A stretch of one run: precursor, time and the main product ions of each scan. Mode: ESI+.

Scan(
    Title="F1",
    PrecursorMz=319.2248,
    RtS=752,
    mass_to_charge=[308.0321,278.0214,260.0110,290.0220,245.9947,227.9851,248.0112,215.0342,229.9997,201.0186,260.9948,197.9750,186.0094,230.9827,216.0191,233.0456,153.9810,215.9856],
    rel_int=[100,84,73,71,31,20,20,18,17,9,7,7,6,4,4,4,3,3]
)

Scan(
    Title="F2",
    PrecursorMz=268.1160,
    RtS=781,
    mass_to_charge=[101.0587,186.1119,172.0960,87.0438,88.0476,125.9866,167.0104,112.0726,102.0643,199.1360,143.9599,170.9691,194.0967,173.1105,203.0655,115.0521,203.0173,211.1060,144.0601,86.0556,220.8804,223.1446],
    rel_int=[100,27,25,19,15,11,11,11,11,11,10,10,10,10,10,10,10,10,9,9,9,9]
)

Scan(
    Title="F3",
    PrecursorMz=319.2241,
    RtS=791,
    mass_to_charge=[308.0325,278.0219,260.0115,290.0214,245.9959,248.0120,227.9855,230.0004,215.0338,186.0072,183.0070,233.0440,216.0153,197.9762,260.9950,201.0190,153.9793,215.9843,230.9845],
    rel_int=[100,92,75,74,29,22,18,16,14,13,7,6,5,5,5,5,5,4,4]
)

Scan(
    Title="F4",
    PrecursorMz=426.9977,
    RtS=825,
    mass_to_charge=[401.9817,403.9794,320.0319,172.0983,106.0685,96.0519,341.9215,90.9814,380.3336,337.1794,241.9980,352.0309,293.1447,136.0439,310.8954,276.0147,296.8843,330.9160,357.2304,267.9179,308.0492,118.9762],
    rel_int=[100,64,40,30,24,21,21,20,20,19,18,18,18,17,17,16,16,16,16,16,15,15]
)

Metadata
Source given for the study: environmental samples
Instrument: maXis
Preparation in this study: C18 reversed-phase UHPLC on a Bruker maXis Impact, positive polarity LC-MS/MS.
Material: bacterial isolate
Setting: cave
Project: Cave Bacteria Metabolic Profiling
